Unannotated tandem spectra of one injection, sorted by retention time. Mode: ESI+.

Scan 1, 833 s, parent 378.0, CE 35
309.9 / 100

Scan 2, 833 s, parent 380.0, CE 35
310.2 / 2; 311.9 / 100

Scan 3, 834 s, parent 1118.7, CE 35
383.1 / 21; 543.2 / 16; 558.2 / 31; 775.3 / 28; 831.0 / 22; 850.2 / 100; 856.4 / 27; 886.6 / 32; 986.2 / 50; 1100.0 / 16

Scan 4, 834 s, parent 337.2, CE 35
158.3 / 70; 175.2 / 3; 274.1 / 4; 291.1 / 63; 293.2 / 4; 308.6 / 6; 319.1 / 100; 320.1 / 9; 327.6 / 8; 328.6 / 7

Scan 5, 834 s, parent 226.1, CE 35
180.1 / 43; 208.4 / 19; 209.2 / 100

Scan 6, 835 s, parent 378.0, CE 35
308.0 / 2; 309.9 / 100

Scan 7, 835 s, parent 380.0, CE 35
311.9 / 100

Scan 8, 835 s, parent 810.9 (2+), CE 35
665.8 / 10; 680.0 / 55; 722.6 / 15; 736.6 / 100; 737.4 / 9; 788.4 / 10; 1065.4 / 8; 1164.5 / 19; 1165.5 / 8; 1221.4 / 9

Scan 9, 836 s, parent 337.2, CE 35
158.2 / 70; 205.3 / 4; 274.1 / 10; 291.2 / 54; 308.6 / 4; 317.2 / 4; 318.1 / 11; 319.1 / 100; 319.9 / 17; 328.5 / 4

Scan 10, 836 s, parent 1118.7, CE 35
502.3 / 39; 632.6 / 30; 687.1 / 20; 709.4 / 34; 971.6 / 60; 986.6 / 100; 1013.7 / 12; 1081.8 / 24

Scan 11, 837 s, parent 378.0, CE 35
309.9 / 100

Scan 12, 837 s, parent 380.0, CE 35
311.9 / 100

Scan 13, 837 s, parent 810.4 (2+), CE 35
666.0 / 15; 680.0 / 65; 722.5 / 17; 736.5 / 100; 737.4 / 13; 788.1 / 17; 793.5 / 9; 1164.5 / 22; 1165.5 / 10; 1221.6 / 9

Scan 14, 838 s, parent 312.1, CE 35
105.2 / 3; 230.3 / 6; 231.1 / 20; 248.2 / 3; 249.0 / 10; 259.0 / 6; 276.8 / 100

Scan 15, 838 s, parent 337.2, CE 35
158.2 / 48; 175.2 / 3; 275.3 / 4; 291.1 / 55; 293.2 / 3; 301.0 / 3; 318.6 / 15; 319.2 / 100; 320.1 / 16; 327.9 / 7

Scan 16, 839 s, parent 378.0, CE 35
309.9 / 100

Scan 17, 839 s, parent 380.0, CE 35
311.9 / 100

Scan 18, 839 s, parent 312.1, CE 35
105.2 / 3; 127.2 / 2; 230.3 / 4; 231.1 / 25; 248.2 / 4; 249.1 / 11; 259.1 / 6; 265.9 / 2; 276.3 / 23; 277.0 / 100

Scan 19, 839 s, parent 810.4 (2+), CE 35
666.0 / 26; 679.7 / 49; 680.4 / 45; 722.5 / 28; 736.3 / 100; 736.9 / 72; 788.1 / 34; 793.6 / 16; 1164.5 / 28; 1221.6 / 14

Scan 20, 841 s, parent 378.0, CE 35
309.9 / 100

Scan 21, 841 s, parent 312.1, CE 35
105.2 / 3; 127.2 / 2; 231.0 / 23; 248.1 / 2; 249.0 / 9; 259.1 / 5; 266.1 / 2; 276.9 / 100

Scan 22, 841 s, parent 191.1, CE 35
146.2 / 100

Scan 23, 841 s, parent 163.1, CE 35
107.2 / 4; 145.3 / 3; 146.2 / 100

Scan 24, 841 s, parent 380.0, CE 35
311.9 / 100

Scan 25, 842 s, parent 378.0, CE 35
309.9 / 100

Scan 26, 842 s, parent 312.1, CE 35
105.2 / 3; 230.9 / 26; 248.8 / 10; 259.1 / 6; 266.2 / 2; 276.1 / 6; 276.9 / 100

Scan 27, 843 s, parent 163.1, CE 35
107.2 / 4; 146.1 / 100

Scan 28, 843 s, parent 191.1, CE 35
146.1 / 100

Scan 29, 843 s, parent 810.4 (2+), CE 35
666.0 / 24; 679.7 / 49; 680.4 / 48; 722.3 / 13; 736.3 / 100; 736.9 / 73; 787.8 / 15; 788.5 / 17; 1164.5 / 26; 1221.6 / 14

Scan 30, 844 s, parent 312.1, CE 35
105.2 / 3; 127.1 / 2; 166.1 / 2; 230.5 / 7; 231.1 / 22; 248.3 / 3; 249.0 / 10; 259.1 / 6; 276.3 / 18; 276.9 / 100

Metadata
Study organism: Arabidopsis thaliana
Mass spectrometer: LTQ-FT (Thermo Fisher Scientific)
Run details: tissue: leaf; genotype: wild-type; organism: Arabidopsis thaliana
Title: Arabidopsis thaliana leaf metabolite analysis for a software test
